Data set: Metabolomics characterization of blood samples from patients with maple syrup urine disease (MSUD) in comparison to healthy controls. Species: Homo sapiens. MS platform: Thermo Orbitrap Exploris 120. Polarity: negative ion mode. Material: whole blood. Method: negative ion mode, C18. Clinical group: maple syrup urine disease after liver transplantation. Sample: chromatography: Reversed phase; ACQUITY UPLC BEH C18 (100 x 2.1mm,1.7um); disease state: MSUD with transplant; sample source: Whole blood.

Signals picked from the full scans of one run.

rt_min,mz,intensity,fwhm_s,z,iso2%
1.74,398.918,4.4e4,14,-,-
1.74,583.281,7.4e5,3,1,7
1.74,306.077,2.0e5,3,-,-
1.74,514.325,1.9e5,2,1,-
1.74,114.934,1.1e5,15,-,-
1.74,431.229,6.7e4,2,-,-
1.74,301.166,6.0e4,6,-,-
1.74,581.287,5.5e4,3,-,-
1.74,257.139,4.9e4,8,-,-
1.74,331.140,4.9e4,5,-,-
1.75,212.979,7.2e5,4,1,-
1.75,146.025,2.1e5,1,1,-
1.75,159.103,1.2e5,4,-,-
1.75,696.365,1.1e5,2,1,-
1.75,211.098,9.2e4,3,-,-
1.75,226.018,8.1e4,1,-,-
1.75,693.868,7.8e4,2,2,-
1.75,476.207,6.3e4,2,-,-
1.75,118.927,6.1e4,11,-,-
1.75,432.181,5.9e4,2,-,-
1.75,492.178,5.0e4,3,-,-
1.75,225.113,4.6e4,15,-,-
1.75,164.072,2.9e5,2,1,-
1.75,128.950,2.4e5,5,-,-
1.75,228.160,1.4e5,2,1,-
1.76,80.917,7.5e5,24,-,-
1.76,142.925,7.1e5,1,-,-
1.76,241.108,8.1e4,4,-,-
1.76,516.202,7.7e4,3,-,-
1.76,277.156,4.1e4,3,-,-
1.76,155.071,8.0e4,8,-,-
1.76,195.103,6.2e4,4,-,-
1.76,151.040,6.1e4,10,-,-
1.76,199.007,5.6e4,3,-,-
1.76,299.150,4.4e4,9,-,-
1.77,239.093,7.5e5,2,1,-
1.77,104.021,4.9e5,3,-,-
1.77,950.843,4.6e4,2,-,-
1.77,243.160,4.4e5,2,1,-
1.77,315.181,1.2e5,3,1,-
1.77,207.052,7.0e4,2,-,-
1.77,297.171,6.6e4,2,-,-
1.77,159.942,5.9e4,1,-,-
1.77,140.930,5.7e4,14,-,-
1.77,151.023,4.8e4,3,-,-
1.77,206.033,4.8e4,2,-,-
1.77,253.072,4.5e4,2,-,-
1.78,221.082,5.3e5,2,1,-
1.78,231.066,8.4e4,2,-,-
1.78,317.161,5.7e4,6,-,-
1.78,89.024,4.6e5,2,-,-
1.78,185.118,1.6e5,9,-,-
1.78,217.018,1.2e5,2,-,-
1.78,182.989,8.4e4,6,-,-
1.78,135.045,7.2e4,4,-,-
1.78,113.061,5.7e4,8,-,-
1.78,127.113,5.4e4,2,-,-
1.78,224.093,2.0e5,2,-,-
1.78,245.049,7.9e4,2,-,-
1.78,255.124,6.7e4,2,-,-
1.78,311.666,6.7e4,1,-,-
1.78,263.129,6.3e4,2,-,-
1.78,347.208,5.8e4,4,-,-
1.79,383.153,1.7e5,2,1,-
1.79,497.239,1.4e5,2,1,-
1.79,206.941,8.9e4,8,-,-
1.79,511.255,7.5e4,2,-,-
1.79,279.614,5.8e4,2,-,-
1.79,385.223,5.1e4,5,-,-
1.79,130.941,4.8e4,5,-,-
1.79,197.118,7.8e4,4,-,-
1.79,254.623,6.7e4,2,-,-
1.79,285.134,4.1e4,14,-,-
1.80,205.942,3.6e5,20,1,-
1.80,301.202,1.2e5,2,-,-
1.80,202.948,1.1e5,11,-,-
1.80,99.045,9.9e4,7,-,-
1.80,201.150,9.3e4,2,-,-
1.80,229.943,8.9e4,19,-,-
1.80,201.952,7.9e4,16,-,-
1.80,342.101,5.4e4,2,-,-
1.80,625.719,4.9e4,2,-,-
1.80,341.114,4.6e4,2,-,-
1.80,157.945,1.8e5,19,-,-
1.80,357.155,7.2e4,4,-,-
1.80,401.218,6.4e4,3,-,-
1.80,473.149,4.4e4,3,-,-
1.80,230.986,4.2e4,2,-,-
1.81,434.182,9.7e4,2,-,-
1.81,241.145,8.5e4,5,-,-
1.81,213.113,7.6e4,2,-,-
1.81,151.023,5.2e4,2,-,-
1.81,213.041,5.1e4,2,-,-
1.81,141.929,2.3e5,22,-,-
1.81,297.134,1.8e5,3,-,-
1.81,213.022,5.7e4,5,-,-
1.82,369.174,2.9e5,2,1,-
1.82,283.155,4.7e4,6,-,-
1.82,539.250,4.2e4,2,-,-
1.82,218.986,4.1e4,2,-,-
1.82,161.914,3.8e5,4,-,-
1.82,98.939,3.6e5,5,-,-
1.82,316.979,1.1e5,36,-,-
1.82,601.323,9.9e4,1,-,-
1.82,263.628,8.6e4,3,-,-
1.82,369.228,6.9e4,3,-,-
1.82,288.620,5.1e4,3,-,-
1.82,329.197,4.4e4,5,-,-
1.82,257.176,3.2e5,2,1,-
1.82,134.895,3.0e5,4,-,-
1.82,169.087,2.0e5,3,-,-
1.82,307.904,4.1e4,15,-,-
1.83,199.134,3.7e5,3,1,-
1.83,160.939,3.3e5,21,1,55
1.83,136.040,1.9e5,3,-,-
1.83,165.041,1.2e5,2,-,-
1.83,413.200,1.1e5,2,-,-
1.83,528.730,4.7e4,2,-,-
1.83,287.223,1.3e5,2,-,-
1.83,138.020,9.1e4,4,-,-
1.83,206.947,6.2e4,9,-,-
1.84,329.233,1.6e5,5,1,-
1.84,202.950,1.4e5,18,-,-
1.84,236.096,8.7e4,2,-,-
1.84,165.092,2.2e5,2,1,-
1.84,213.150,1.7e5,9,-,-
1.84,253.145,1.3e5,3,-,-
1.84,209.155,7.0e4,2,-,-
1.84,194.987,6.3e4,1,-,-
1.84,631.241,5.6e4,3,-,-
1.84,220.049,5.4e4,2,-,-
1.84,229.054,4.2e4,2,-,-
1.85,89.024,4.5e5,2,-,-
1.85,215.165,2.6e5,2,1,-
1.85,255.631,1.8e5,1,-,-
1.85,924.475,1.1e5,2,2,-
1.85,230.939,9.9e4,19,-,-
1.85,303.961,8.9e4,29,-,-
1.85,175.021,8.9e4,34,-,-
1.85,122.023,6.3e4,34,-,-
1.85,564.258,4.6e4,5,-,-
1.85,142.928,4.3e4,3,-,-
1.85,280.622,8.3e4,2,-,-
1.85,244.908,8.0e4,1,-,-
1.85,246.905,7.2e4,2,-,-
1.85,219.958,6.5e4,13,-,-
1.85,269.140,5.1e4,8,-,-
1.85,327.054,5.0e4,3,-,-
1.85,160.942,4.8e4,4,-,-
1.85,331.130,4.3e4,3,-,-
1.86,98.939,4.8e5,2,-,-
1.86,144.923,2.0e5,23,-,-
1.86,268.983,1.3e5,2,-,-
1.86,312.973,9.1e4,2,-,-
1.86,327.218,8.9e4,11,-,-
1.86,100.931,8.1e4,8,-,-
1.86,329.114,5.1e4,5,-,-
1.86,223.028,4.9e4,4,-,-
1.86,461.066,4.7e4,2,-,-
1.86,343.213,9.8e4,2,-,-
1.86,491.138,7.3e4,2,-,-
1.86,226.128,5.8e4,86,-,-
1.86,270.862,5.1e4,14,-,-
1.86,449.162,4.6e4,2,-,-
1.87,132.943,2.1e5,9,-,-
1.87,263.034,1.2e5,22,-,-
1.87,467.084,8.6e4,2,-,-
1.87,557.163,6.4e4,2,-,-
1.87,747.168,5.6e4,3,-,-
1.87,465.250,5.4e4,4,-,-
1.87,452.136,4.6e4,2,-,-
1.87,371.190,4.5e4,4,-,-
1.87,269.088,4.1e4,6,-,-
1.87,187.134,2.3e5,2,-,-
1.87,271.109,1.4e5,2,-,-
1.87,493.154,1.2e5,2,-,-
1.87,333.207,9.9e4,2,-,-
1.87,381.156,7.9e4,3,-,-
1.87,211.929,4.9e4,16,-,-
1.87,511.291,4.5e4,2,-,-
1.87,188.040,4.4e4,10,-,-
1.87,218.958,5.2e5,17,-,-
1.87,397.205,2.4e5,2,1,12
1.87,271.192,1.8e5,2,1,-
1.87,343.130,7.1e4,3,-,-
1.87,325.130,4.5e4,4,-,-
1.87,260.045,4.5e4,11,-,-
1.87,249.078,4.3e4,2,-,-
1.88,99.926,1.7e5,14,-,-
1.88,165.056,1.5e5,2,-,-
1.88,267.124,9.8e4,2,-,-
1.88,174.024,8.7e4,28,-,-
1.88,265.145,5.2e4,7,-,-
1.88,189.036,4.8e4,12,-,-
1.88,142.925,7.1e5,1,-,-
1.88,127.001,2.8e5,29,-,-
1.88,339.145,6.7e4,2,-,-
1.88,299.186,4.7e4,9,-,-
1.88,85.029,4.6e4,16,-,-
1.89,89.024,4.8e5,4,-,-
